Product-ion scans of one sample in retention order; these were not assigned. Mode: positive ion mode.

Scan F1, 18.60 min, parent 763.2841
{68.9350, 215}
{83.0400, 265}
{85.9901, 161}
{97.9910, 374}
{111.0940, 171}
{153.9710, 178}
{169.1280, 147}
{183.9851, 439}
{239.2361, 248}
{241.2900, 250}
{266.2731, 329}
{267.1640, 388}
{282.2070, 274}
{283.2541, 305}
{284.2310, 648}
{490.0750, 592}
{490.7791, 199}
{491.1100, 344}
{491.4471, 297}
{533.9540, 321}
{534.9050, 305}
{745.2420, 1000}

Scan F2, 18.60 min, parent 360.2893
{66.9900, 588}
{79.0190, 400}
{81.0360, 736}
{91.1070, 537}
{93.0161, 746}
{95.1020, 675}
{99.0130, 953}
{100.9570, 381}
{105.1160, 824}
{107.1260, 1000}
{117.0560, 427}
{119.0311, 836}
{121.1260, 766}
{131.0670, 676}
{133.0621, 544}
{135.0671, 497}
{145.0650, 615}
{147.0491, 838}
{149.0601, 404}
{159.0300, 631}
{162.9790, 948}
{173.1860, 468}

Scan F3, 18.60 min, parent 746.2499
{69.0250, 60}
{81.0710, 91}
{83.0870, 89}
{85.0460, 73}
{95.0271, 152}
{97.1330, 69}
{111.0941, 51}
{123.0701, 67}
{133.0200, 41}
{137.0291, 54}
{184.1131, 211}
{221.2491, 76}
{224.1230, 114}
{239.2160, 75}
{250.2110, 92}
{268.1400, 172}
{282.2170, 1000}
{513.8141, 83}
{527.9130, 51}
{540.9650, 107}
{563.5681, 48}
{622.9470, 69}

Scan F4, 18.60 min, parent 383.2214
{56.9761, 585}
{67.0960, 114}
{68.9261, 164}
{71.0151, 187}
{81.0270, 251}
{83.1070, 214}
{85.1211, 174}
{95.0431, 430}
{97.1330, 249}
{109.0851, 413}
{111.1070, 143}
{123.1030, 127}
{127.0900, 145}
{155.0880, 129}
{197.0380, 104}
{271.1410, 89}
{299.1300, 146}
{309.2710, 81}
{323.2360, 80}
{327.0960, 1000}
{355.2910, 220}
{365.3190, 183}

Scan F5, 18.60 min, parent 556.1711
{72.9740, 103}
{89.0460, 78}
{102.1310, 119}
{133.0640, 107}
{223.0800, 1000}
{225.1000, 260}
{226.9250, 51}
{281.0451, 105}
{284.9731, 167}
{297.0790, 276}
{299.1520, 835}
{355.0510, 704}
{356.2220, 53}
{357.1330, 76}
{371.1710, 202}
{386.8280, 79}
{387.9171, 57}
{397.9361, 72}
{429.8970, 61}
{439.6660, 60}
{485.3630, 124}
{538.3960, 57}

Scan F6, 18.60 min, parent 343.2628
{56.9450, 473}
{72.9250, 521}
{80.9861, 357}
{91.0420, 419}
{95.0370, 517}
{100.9920, 386}
{105.0980, 359}
{121.1220, 478}
{133.0930, 380}
{135.0990, 468}
{145.0500, 357}
{147.1440, 374}
{149.0970, 405}
{159.0970, 364}
{161.1300, 608}
{163.1060, 1000}
{171.0921, 401}
{187.0880, 493}
{213.1630, 424}
{215.1380, 363}
{269.1790, 472}
{325.2130, 873}

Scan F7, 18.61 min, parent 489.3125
{69.0470, 15}
{74.9871, 22}
{95.0751, 17}
{105.0490, 78}
{122.9840, 43}
{131.1291, 23}
{149.0060, 20}
{174.1260, 17}
{265.1360, 21}
{321.0580, 146}
{341.3101, 21}
{359.3350, 13}
{377.2271, 659}
{401.2540, 14}
{411.1631, 42}
{418.9560, 20}
{433.2401, 363}
{453.1801, 17}
{454.4060, 22}
{457.3101, 16}
{471.4050, 62}
{489.3130, 1000}

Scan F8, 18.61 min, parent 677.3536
{184.1261, 203}
{335.2050, 86}
{356.8030, 219}
{371.3681, 53}
{384.9951, 168}
{399.9410, 103}
{400.7500, 94}
{426.8181, 335}
{441.7831, 59}
{468.8060, 144}
{469.3020, 76}
{483.9011, 98}
{510.8641, 293}
{511.3270, 66}
{525.6840, 80}
{553.0190, 233}
{579.3510, 134}
{617.0961, 105}
{617.5490, 606}
{621.4380, 113}
{635.4030, 1000}
{659.3630, 60}

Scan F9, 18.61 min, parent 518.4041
{104.1421, 244}
{117.1450, 27}
{146.9700, 36}
{159.0150, 1000}
{265.2340, 83}
{313.2860, 36}
{381.2921, 950}
{441.4001, 41}
{459.2890, 383}

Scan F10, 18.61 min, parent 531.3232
{104.1210, 198}
{105.0950, 73}
{119.1321, 111}
{184.0370, 208}
{185.0840, 86}
{186.0720, 54}
{213.0220, 40}
{307.1000, 83}
{363.1771, 395}
{401.1190, 22}
{418.7480, 25}
{419.2220, 1000}
{475.3110, 519}
{513.4510, 85}

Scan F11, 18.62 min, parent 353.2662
{54.9520, 31}
{56.9350, 128}
{66.9970, 37}
{69.0381, 92}
{71.0620, 64}
{81.0540, 104}
{83.1190, 88}
{85.1070, 62}
{97.0490, 110}
{99.0630, 97}
{100.0400, 54}
{109.0751, 94}
{111.1200, 41}
{123.0981, 45}
{137.1430, 29}
{213.1711, 43}
{233.1690, 34}
{241.1130, 37}
{297.2140, 129}
{317.1510, 40}
{335.2241, 97}
{353.2650, 1000}

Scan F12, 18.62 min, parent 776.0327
{252.2601, 128}
{356.8980, 229}
{384.7370, 527}
{400.7630, 188}
{426.8050, 740}
{441.9960, 131}
{468.8960, 762}
{483.8591, 315}
{496.2790, 190}
{510.8370, 1000}
{514.7690, 447}
{515.1730, 158}
{516.0100, 214}
{526.9791, 163}
{542.9110, 531}
{552.9060, 129}
{564.9700, 199}
{578.9620, 531}
{591.9811, 170}
{605.9670, 364}
{611.1900, 143}
{716.0650, 792}

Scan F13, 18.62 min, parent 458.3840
{56.9781, 54}
{71.0140, 75}
{80.9760, 31}
{109.0180, 73}
{121.0961, 62}
{123.0080, 34}
{127.1260, 453}
{133.1371, 38}
{153.0480, 141}
{165.0211, 33}
{181.0800, 289}
{185.2090, 61}
{199.0910, 221}
{203.1200, 225}
{308.2500, 149}
{315.2560, 55}
{345.0851, 65}
{346.1470, 198}
{401.2020, 72}
{402.2610, 1000}
{402.8740, 52}
{440.1931, 50}

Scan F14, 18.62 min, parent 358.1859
{54.9610, 71}
{56.9680, 46}
{71.0650, 29}
{72.9760, 31}
{80.9580, 74}
{83.0280, 30}
{91.0290, 32}
{95.0630, 28}
{99.0321, 1000}
{99.9800, 432}
{121.0620, 27}
{123.1230, 27}
{177.1330, 51}
{178.0891, 34}
{226.1620, 43}
{238.0670, 37}
{269.1790, 33}
{270.1581, 126}
{303.0730, 54}
{324.9630, 26}
{341.0041, 55}
{341.3540, 72}

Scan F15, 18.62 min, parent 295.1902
{56.8981, 183}
{69.0660, 34}
{71.0360, 25}
{72.9881, 222}
{81.0041, 35}
{83.1020, 44}
{85.0131, 39}
{91.0450, 189}
{95.0080, 43}
{97.0611, 29}
{109.0970, 37}
{123.0170, 51}
{133.1230, 38}
{136.9450, 36}
{161.0960, 25}
{193.0860, 26}
{221.0820, 48}
{225.0260, 1000}
{227.0090, 177}
{239.0660, 51}
{249.1920, 35}
{277.1400, 45}

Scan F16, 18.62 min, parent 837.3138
{80.9630, 288}
{83.0320, 325}
{83.9690, 141}
{86.0931, 204}
{95.0700, 235}
{109.1020, 377}
{123.0940, 546}
{134.9410, 157}
{165.1730, 125}
{184.0690, 923}
{185.1001, 202}
{196.1101, 178}
{202.1790, 208}
{310.3811, 135}
{324.3340, 130}
{340.3430, 1000}
{377.1400, 143}
{422.2180, 201}
{476.2081, 123}
{623.4871, 535}
{654.4401, 160}
{675.2480, 124}

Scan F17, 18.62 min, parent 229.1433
{55.0370, 80}
{57.0090, 120}
{66.9540, 38}
{69.0350, 175}
{71.0200, 48}
{73.0620, 34}
{81.0431, 41}
{83.1020, 46}
{85.1100, 31}
{88.0691, 63}
{95.0320, 68}
{97.0240, 36}
{100.0741, 1000}
{104.9680, 31}
{108.0270, 100}
{109.1021, 41}
{114.1330, 109}
{115.0980, 84}
{145.1000, 42}
{150.9990, 36}
{173.1940, 35}
{211.0610, 31}

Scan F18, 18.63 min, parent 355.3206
{57.0251, 400}
{68.9760, 73}
{71.0021, 137}
{73.0301, 643}
{81.0520, 156}
{83.0370, 130}
{85.1150, 97}
{91.0730, 566}
{95.0250, 204}
{97.1061, 149}
{109.1500, 145}
{123.0421, 94}
{165.0940, 77}
{221.1490, 75}
{239.1930, 88}
{249.1240, 198}
{266.9850, 84}
{267.3210, 96}
{269.0590, 157}
{285.0270, 1000}
{299.1010, 87}
{337.3330, 141}

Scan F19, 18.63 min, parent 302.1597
{54.9000, 99}
{56.9281, 145}
{57.9460, 41}
{67.0720, 54}
{69.0250, 50}
{71.0831, 57}
{81.1070, 91}
{85.0741, 109}
{95.0661, 70}
{97.0030, 47}
{99.0591, 1000}
{102.1230, 220}
{105.0200, 84}
{109.0101, 58}
{123.1340, 178}
{141.0851, 122}
{161.0450, 48}
{162.0671, 79}
{202.0160, 167}
{213.0290, 106}
{256.0920, 54}
{284.2360, 57}

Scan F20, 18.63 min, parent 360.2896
{56.9120, 571}
{68.9491, 368}
{81.0130, 449}
{85.0160, 265}
{95.1020, 519}
{97.1110, 261}
{105.0950, 236}
{123.0890, 480}
{129.0180, 706}
{133.1380, 432}
{135.0961, 437}
{137.0651, 526}
{146.9940, 251}
{149.0180, 350}
{161.1050, 296}
{175.0470, 255}
{185.0391, 729}
{189.1010, 308}
{301.3030, 582}
{305.0211, 248}
{319.1400, 271}
{343.1490, 1000}

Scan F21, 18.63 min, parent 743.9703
{69.0370, 155}
{71.0771, 66}
{73.9311, 59}
{83.0011, 188}
{97.0981, 195}
{111.1290, 78}
{126.1441, 62}
{140.0530, 44}
{184.1130, 38}
{266.2680, 168}
{412.7460, 51}
{427.7580, 41}
{454.9410, 37}
{490.0511, 1000}
{496.8250, 55}
{511.8260, 78}
{534.0891, 460}
{538.8900, 61}
{599.9041, 82}
{620.7040, 61}
{621.0870, 42}
{700.2471, 73}

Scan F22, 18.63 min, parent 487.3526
{61.9080, 93}
{70.9981, 52}
{80.9160, 58}
{95.1170, 48}
{120.9960, 68}
{123.0930, 45}
{135.0160, 42}
{146.9850, 91}
{149.1040, 40}
{203.0800, 64}
{315.3500, 94}
{319.0630, 45}
{338.9320, 38}
{341.2841, 84}
{346.3240, 1000}
{375.2141, 92}
{399.0740, 39}
{413.3450, 40}
{429.2720, 39}
{431.2570, 259}
{443.3470, 44}
{469.3670, 111}

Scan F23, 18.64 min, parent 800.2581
{95.0650, 37}
{124.0001, 44}
{184.1171, 52}
{557.0551, 86}
{570.0190, 90}
{571.0080, 33}
{583.9301, 41}
{598.0560, 105}
{612.1000, 90}
{613.0021, 24}
{626.1290, 86}
{640.1630, 70}
{654.1030, 87}
{655.2500, 29}
{668.1901, 74}
{682.2120, 81}
{696.1740, 29}
{697.1390, 65}
{725.7350, 27}
{726.2200, 1000}
{740.2371, 150}
{782.3420, 33}

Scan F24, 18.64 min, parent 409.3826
{69.0600, 193}
{81.0491, 322}
{95.0451, 480}
{97.0461, 174}
{107.0560, 174}
{109.0871, 569}
{121.0470, 264}
{123.1080, 356}
{135.0181, 350}
{137.1171, 139}
{147.0800, 147}
{149.0780, 479}
{163.1160, 210}
{191.1451, 513}
{203.1850, 304}
{205.1850, 265}
{217.1620, 256}
{228.9241, 968}
{271.0400, 798}
{297.1801, 197}
{353.2380, 1000}
{391.2540, 142}

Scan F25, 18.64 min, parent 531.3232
{104.0591, 50}
{184.1680, 21}
{184.9710, 24}
{213.0991, 26}
{227.2831, 22}
{304.0531, 23}
{307.0811, 44}
{308.1370, 51}
{313.1390, 26}
{363.2290, 213}
{364.0530, 334}
{403.2261, 94}
{419.2720, 306}
{420.2631, 1000}
{459.2510, 154}
{473.3101, 67}
{475.3380, 106}
{476.3420, 651}
{497.2440, 25}
{514.6170, 41}
{515.3090, 92}
{515.8900, 22}

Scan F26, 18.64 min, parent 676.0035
{80.9450, 77}
{95.1081, 66}
{136.9080, 78}
{200.9901, 70}
{355.8590, 375}
{356.9371, 128}
{383.1741, 67}
{383.9911, 598}
{398.9800, 204}
{399.6871, 146}
{426.0131, 472}
{440.8911, 247}
{467.8510, 685}
{482.8300, 126}
{483.3061, 107}
{483.7740, 79}
{509.9691, 597}
{524.9020, 607}
{526.1170, 92}
{552.0030, 1000}
{583.9010, 131}
{658.0600, 120}

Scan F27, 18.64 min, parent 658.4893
{71.0720, 148}
{83.0191, 110}
{88.9930, 278}
{95.0581, 155}
{97.1020, 111}
{111.1320, 151}
{125.1530, 105}
{133.1690, 244}
{184.0751, 108}
{189.0950, 166}
{212.9890, 231}
{227.1150, 603}
{241.1040, 94}
{367.2900, 607}
{375.9081, 104}
{385.2440, 999}
{453.3720, 441}
{459.2410, 96}
{467.3560, 505}
{469.3190, 249}
{483.3260, 452}
{623.4730, 1000}

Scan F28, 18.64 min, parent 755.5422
{184.1600, 242}
{185.0740, 37}
{226.0111, 45}
{242.0400, 45}
{299.2541, 387}
{312.1940, 247}
{340.3190, 698}
{354.4080, 42}
{355.2590, 101}
{368.3251, 52}
{371.3170, 41}
{410.1480, 41}
{422.3900, 43}
{423.3150, 105}
{438.3940, 1000}
{495.4110, 238}
{540.4610, 101}
{566.5110, 934}
{570.5010, 177}
{622.5190, 324}
{666.4910, 44}
{692.3931, 59}

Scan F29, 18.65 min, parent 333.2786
{56.9451, 359}
{70.9980, 319}
{81.1070, 625}
{95.1121, 1000}
{97.0610, 554}
{99.0420, 220}
{107.0780, 302}
{118.9911, 337}
{121.1320, 519}
{123.0850, 306}
{133.0560, 483}
{135.0580, 327}
{147.0591, 199}
{149.0940, 538}
{151.0281, 213}
{163.0190, 318}
{165.0840, 255}
{190.9941, 224}
{197.0531, 319}
{263.0940, 208}
{277.1040, 189}
{315.1760, 425}

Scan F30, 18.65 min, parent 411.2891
{66.9401, 46}
{69.0301, 72}
{70.9780, 67}
{81.0070, 85}
{83.0510, 50}
{85.0580, 48}
{95.0351, 81}
{97.1190, 71}
{109.0251, 81}
{123.0231, 97}
{149.1090, 46}
{151.0090, 50}
{158.8731, 56}
{165.1930, 65}
{174.8970, 177}
{202.9811, 46}
{261.1160, 52}
{270.2321, 55}
{326.9840, 145}
{355.1801, 1000}
{369.1960, 63}
{393.2610, 113}

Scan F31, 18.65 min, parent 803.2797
{69.0511, 177}
{81.0940, 335}
{83.0011, 146}
{85.0741, 128}
{86.0140, 181}
{94.9670, 298}
{97.0901, 131}
{111.0861, 172}
{222.2360, 146}
{245.2271, 151}
{263.2610, 327}
{264.2180, 201}
{280.1971, 341}
{281.2680, 1000}
{282.2730, 496}
{306.3310, 142}
{307.2070, 207}
{311.2320, 204}
{324.1640, 168}
{325.2670, 298}
{729.2720, 186}
{785.2811, 171}

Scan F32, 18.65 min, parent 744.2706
{69.0141, 269}
{73.9830, 182}
{83.0291, 248}
{83.9380, 87}
{85.0810, 112}
{97.0880, 240}
{98.0791, 91}
{111.0950, 97}
{183.9600, 394}
{240.2750, 179}
{241.2640, 260}
{266.1780, 152}
{267.1930, 288}
{413.7210, 92}
{490.0650, 1000}
{491.1620, 803}
{512.8050, 97}
{533.9141, 448}
{534.8680, 210}
{535.2401, 130}
{601.0570, 166}
{621.9730, 141}

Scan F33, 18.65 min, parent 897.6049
{123.0390, 197}
{124.1520, 124}
{138.0271, 54}
{202.0411, 241}
{203.0750, 62}
{216.2531, 52}
{227.9661, 48}
{260.0840, 1000}
{283.2831, 776}
{286.0290, 70}
{301.2830, 118}
{340.3770, 772}
{342.2330, 62}
{356.3560, 507}
{357.1530, 55}
{460.3540, 67}
{497.2200, 74}
{614.6291, 61}
{639.5040, 991}
{640.0640, 156}
{641.9720, 53}
{715.3930, 60}

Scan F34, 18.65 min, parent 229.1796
{54.9300, 73}
{56.9881, 85}
{67.0090, 21}
{69.0360, 154}
{71.0520, 36}
{72.9700, 28}
{81.0480, 35}
{95.0260, 63}
{100.1301, 1000}
{105.0300, 30}
{108.0950, 68}
{109.0660, 37}
{111.0980, 23}
{114.0480, 115}
{115.1230, 68}
{141.9830, 25}
{145.0580, 26}
{151.0410, 40}
{159.0730, 37}
{173.1140, 48}
{183.0600, 27}
{211.1220, 22}

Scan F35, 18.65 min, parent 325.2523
{55.0021, 263}
{57.0260, 1000}
{68.9480, 565}
{71.0661, 398}
{81.0650, 386}
{83.0810, 487}
{85.0660, 388}
{95.0980, 504}
{97.1080, 399}
{109.1270, 339}
{111.0701, 349}
{121.1080, 213}
{123.1220, 311}
{157.0580, 205}
{185.0981, 229}
{201.1800, 192}
{213.0340, 308}
{229.2630, 217}
{243.2670, 227}
{265.1641, 239}
{269.0900, 980}
{307.2650, 717}

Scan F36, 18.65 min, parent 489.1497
{74.0650, 26}
{81.0600, 27}
{95.0410, 33}
{104.9890, 127}
{109.1320, 28}
{119.0291, 36}
{123.1060, 126}
{174.0301, 43}
{175.0161, 27}
{245.1110, 73}
{247.0360, 27}
{265.1771, 41}
{301.0920, 104}
{321.0980, 203}
{348.3671, 25}
{377.2210, 1000}
{401.1440, 29}
{411.1891, 87}
{419.0040, 86}
{432.8741, 26}
{433.2870, 501}
{471.3410, 66}

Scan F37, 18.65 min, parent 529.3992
{86.1040, 50}
{104.0551, 739}
{184.0291, 1000}
{346.3240, 26}
{494.4220, 37}
{511.4510, 181}

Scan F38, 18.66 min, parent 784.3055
{69.0800, 71}
{70.9840, 51}
{81.0950, 203}
{83.0291, 83}
{85.1111, 57}
{97.1030, 102}
{98.0030, 53}
{109.0990, 181}
{138.0161, 50}
{152.1030, 103}
{166.0670, 100}
{184.0771, 754}
{207.2301, 79}
{266.3361, 171}
{267.2570, 210}
{284.2900, 47}
{292.2170, 1000}
{306.1721, 115}
{310.3391, 724}
{486.0560, 263}
{529.9780, 67}
{766.2990, 63}

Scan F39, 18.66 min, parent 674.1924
{69.0390, 99}
{71.0200, 49}
{73.9931, 67}
{83.0861, 161}
{93.0900, 21}
{95.0670, 37}
{97.1291, 183}
{97.9890, 24}
{111.0900, 53}
{126.1370, 25}
{140.0830, 31}
{153.1780, 23}
{154.1880, 22}
{170.1561, 137}
{183.9581, 28}
{196.1680, 141}
{214.2260, 50}
{310.3250, 184}
{490.0340, 1000}
{534.0770, 309}
{550.0541, 26}
{630.2421, 47}

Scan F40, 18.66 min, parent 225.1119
{54.9271, 942}
{55.9181, 302}
{56.9161, 173}
{66.9380, 130}
{69.0350, 97}
{79.0351, 259}
{81.0270, 331}
{82.0570, 244}
{82.9781, 211}
{84.8840, 639}
{91.1250, 144}
{95.0201, 246}
{97.1350, 161}
{102.9031, 109}
{105.0250, 217}
{106.1021, 121}
{107.1340, 756}
{120.0820, 1000}
{121.0240, 130}
{153.0621, 561}
{180.1391, 171}
{183.0291, 196}

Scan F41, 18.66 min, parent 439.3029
{56.9190, 204}
{67.0771, 149}
{69.0141, 94}
{71.0010, 94}
{81.0720, 106}
{83.0660, 147}
{85.0610, 104}
{95.0900, 206}
{97.1190, 143}
{109.0840, 125}
{111.0670, 112}
{121.0240, 74}
{125.0041, 87}
{151.1190, 83}
{197.1181, 79}
{202.9400, 80}
{207.1530, 164}
{327.0910, 501}
{379.3550, 1000}
{383.1820, 848}
{403.3230, 190}
{421.3210, 351}

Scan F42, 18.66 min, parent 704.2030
{66.9771, 118}
{74.0360, 43}
{81.0260, 195}
{83.0520, 297}
{84.0680, 33}
{95.1150, 666}
{97.1101, 122}
{98.1071, 112}
{109.1320, 725}
{112.0511, 192}
{123.1000, 119}
{126.0490, 73}
{140.0440, 36}
{165.0890, 104}
{173.1820, 42}
{182.1991, 304}
{183.1090, 76}
{184.0800, 207}
{191.1250, 82}
{208.1740, 715}
{226.1900, 1000}
{301.0250, 39}

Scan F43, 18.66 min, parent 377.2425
{56.9940, 487}
{71.0840, 167}
{80.9731, 176}
{83.0200, 118}
{85.0731, 247}
{95.0551, 236}
{97.0340, 202}
{109.1161, 183}
{111.0760, 117}
{117.0500, 136}
{123.1441, 217}
{132.9901, 111}
{135.1500, 177}
{137.1130, 108}
{149.0820, 322}
{202.1440, 143}
{265.0211, 765}
{321.0511, 1000}
{326.6990, 158}
{327.3631, 145}
{335.1290, 939}
{359.2590, 278}

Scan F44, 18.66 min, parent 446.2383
{72.9560, 243}
{91.1220, 257}
{99.0180, 941}
{119.1580, 102}
{123.0971, 113}
{139.0690, 81}
{148.9671, 141}
{150.0390, 87}
{166.9310, 120}
{168.0740, 101}
{184.8461, 80}
{186.0930, 116}
{187.0660, 74}
{202.2060, 90}
{203.1020, 275}
{204.2230, 265}
{205.2101, 156}
{299.2310, 68}
{334.6810, 96}
{342.0350, 200}
{358.9290, 294}
{359.9880, 1000}

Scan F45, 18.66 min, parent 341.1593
{54.9470, 200}
{57.0071, 537}
{66.9600, 117}
{70.9721, 242}
{72.9471, 968}
{80.9740, 202}
{83.0661, 134}
{85.0780, 180}
{90.9901, 934}
{95.0960, 290}
{97.0960, 131}
{99.0770, 1000}
{102.0420, 121}
{109.0680, 175}
{173.1040, 235}
{229.0911, 147}
{284.2970, 147}
{284.9880, 249}
{285.3030, 203}
{295.1790, 130}
{323.2280, 126}
{324.9221, 328}

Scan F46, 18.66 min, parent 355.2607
{54.9741, 294}
{56.9250, 635}
{68.9840, 439}
{71.0960, 411}
{73.0610, 528}
{81.0530, 433}
{83.0670, 466}
{91.0911, 508}
{95.0731, 483}
{97.0731, 568}
{111.0171, 523}
{115.0580, 303}
{121.0670, 391}
{123.1231, 283}
{135.0611, 546}
{149.0750, 392}
{247.2540, 507}
{265.1340, 472}
{287.1060, 775}
{301.1440, 291}
{313.0180, 452}
{339.2321, 1000}

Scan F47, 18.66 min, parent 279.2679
{55.0041, 21}
{56.8951, 144}
{66.9461, 33}
{68.9990, 22}
{81.0311, 73}
{83.1041, 27}
{86.9500, 30}
{109.0780, 37}
{121.0540, 25}
{123.0341, 21}
{148.9391, 1000}

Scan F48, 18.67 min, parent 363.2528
{56.9961, 585}
{68.9820, 71}
{81.0660, 157}
{83.0301, 90}
{95.1020, 140}
{102.0370, 63}
{107.0770, 70}
{109.0630, 108}
{121.0710, 78}
{123.0710, 178}
{135.1150, 90}
{143.1240, 68}
{149.0110, 1000}
{184.1460, 58}
{193.1150, 64}
{195.0571, 93}
{202.1600, 166}
{250.9680, 849}
{303.2701, 68}
{307.0870, 422}
{335.1340, 111}
{345.2180, 179}

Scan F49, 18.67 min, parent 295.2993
{57.0300, 263}
{69.0770, 58}
{70.9790, 39}
{73.0080, 222}
{83.0571, 62}
{85.0451, 61}
{91.0421, 196}
{95.0741, 60}
{109.1020, 60}
{123.0860, 46}
{136.9601, 69}
{149.0660, 41}
{165.0030, 41}
{175.0471, 50}
{193.0461, 37}
{203.0711, 33}
{221.0921, 87}
{222.0921, 43}
{225.0311, 1000}
{227.0630, 163}
{249.1980, 66}
{277.1730, 69}

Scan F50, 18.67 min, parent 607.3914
{73.0240, 33}
{148.9200, 47}
{167.1600, 98}
{221.0911, 83}
{225.0300, 185}
{238.9440, 59}
{239.2511, 64}
{287.1070, 101}
{294.8981, 47}
{295.2540, 56}
{298.8911, 72}
{313.2400, 67}
{326.9950, 58}
{343.1481, 47}
{351.2461, 36}
{383.1690, 279}
{439.2730, 1000}
{495.2591, 924}
{547.3890, 35}
{551.4090, 802}
{553.4670, 37}
{589.4680, 167}

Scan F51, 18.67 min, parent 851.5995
{73.9960, 79}
{81.0510, 132}
{83.0820, 34}
{96.9441, 32}
{100.1040, 24}
{108.9940, 53}
{111.0851, 24}
{123.1300, 36}
{151.8151, 23}
{159.0781, 29}
{184.0591, 70}
{198.1801, 105}
{216.1890, 183}
{265.3071, 27}
{292.1941, 64}
{301.1290, 24}
{337.3700, 188}
{401.0710, 45}
{436.4500, 1000}
{490.2160, 23}
{637.4391, 31}
{769.6351, 31}

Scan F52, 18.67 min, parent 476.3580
{73.0410, 133}
{117.0650, 240}
{149.0050, 538}
{158.9790, 101}
{166.9411, 365}
{221.1561, 690}
{225.0141, 834}
{227.0720, 118}
{239.0580, 1000}
{265.2460, 70}
{281.0070, 172}
{295.1440, 677}
{299.0510, 849}
{307.1030, 71}
{313.1130, 136}
{339.2870, 182}
{355.2350, 79}
{364.2000, 197}
{369.1360, 751}
{381.3170, 971}
{420.1570, 70}
{458.3760, 79}

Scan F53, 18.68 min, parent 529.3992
{104.0591, 773}
{105.0571, 190}
{184.0291, 1000}
{185.0500, 264}
{347.3300, 40}
{474.3340, 21}
{512.3981, 242}

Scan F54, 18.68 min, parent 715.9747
{356.8100, 312}
{384.7560, 911}
{399.7370, 299}
{425.7620, 102}
{426.8770, 750}
{441.7600, 294}
{467.8271, 160}
{468.8550, 619}
{483.7661, 378}
{489.9720, 123}
{495.7920, 125}
{510.8810, 1000}
{514.6030, 169}
{514.9970, 228}
{521.8651, 106}
{536.8820, 121}
{542.9000, 435}
{563.9830, 182}
{564.9060, 168}
{578.9771, 639}
{592.0051, 247}
{605.9910, 408}

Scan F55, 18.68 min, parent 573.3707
{95.1131, 50}
{123.1270, 59}
{133.0850, 50}
{184.0710, 54}
{293.0890, 321}
{345.1260, 88}
{349.2161, 58}
{361.3451, 52}
{401.2820, 534}
{441.3550, 313}
{443.2661, 440}
{457.2371, 641}
{457.6920, 106}
{459.3580, 88}
{461.1530, 49}
{497.2990, 68}
{499.3630, 837}
{513.4390, 271}
{517.3720, 71}
{537.5131, 51}
{555.3970, 1000}
{555.9530, 54}

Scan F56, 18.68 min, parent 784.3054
{81.0730, 112}
{83.0611, 107}
{95.1100, 130}
{97.0660, 112}
{109.1290, 85}
{110.0710, 66}
{124.1431, 82}
{151.9970, 96}
{184.0511, 1000}
{184.9820, 129}
{266.2640, 66}
{267.2630, 132}
{292.3040, 294}
{293.3090, 494}
{306.1880, 85}
{307.2300, 170}
{310.2950, 133}
{311.1670, 133}
{340.3580, 111}
{485.9880, 120}
{486.8410, 74}
{767.4111, 63}

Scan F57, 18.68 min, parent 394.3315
{110.0491, 33}
{138.0970, 443}
{156.0531, 1000}

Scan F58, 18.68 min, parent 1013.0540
{104.0550, 57}
{257.2851, 48}
{428.0461, 49}
{473.0500, 75}
{473.8221, 345}
{474.1461, 349}
{474.9580, 938}
{475.2750, 467}
{491.9600, 526}
{492.2970, 137}
{492.8560, 198}
{508.5000, 57}
{510.8751, 82}
{522.1000, 47}
{535.8860, 1000}
{536.2711, 748}
{551.8580, 51}
{563.3950, 104}
{793.3461, 51}
{804.8590, 88}
{955.3890, 62}
{971.3700, 73}

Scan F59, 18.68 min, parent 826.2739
{168.0070, 348}
{184.0631, 968}
{184.9621, 238}
{220.9450, 268}
{295.1080, 249}
{305.0980, 300}
{306.1780, 1000}
{317.1290, 285}
{352.7200, 180}
{356.6750, 310}
{368.3440, 250}
{384.6860, 188}
{519.6251, 227}
{523.4211, 185}
{601.3300, 192}
{607.0030, 211}
{634.5200, 254}
{685.8060, 208}
{699.1381, 269}
{715.2660, 318}
{744.3980, 178}
{767.2930, 250}

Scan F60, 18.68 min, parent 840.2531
{184.1280, 1000}
{240.0470, 87}
{263.1331, 224}
{277.2131, 143}
{319.1100, 185}
{328.2550, 88}
{340.1120, 115}
{356.7220, 170}
{362.0980, 91}
{384.7110, 273}
{444.8611, 128}
{465.9460, 87}
{480.0121, 88}
{496.2720, 98}
{547.9011, 103}
{643.9840, 94}
{663.7270, 91}
{681.2600, 93}
{780.4141, 106}
{796.1570, 102}
{798.4020, 94}
{824.1400, 140}

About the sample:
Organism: Homo sapiens
Acquired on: Orbitrap Eclipse
Material: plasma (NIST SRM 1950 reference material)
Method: MS/MS in quadrupole linear ion trap
Dataset: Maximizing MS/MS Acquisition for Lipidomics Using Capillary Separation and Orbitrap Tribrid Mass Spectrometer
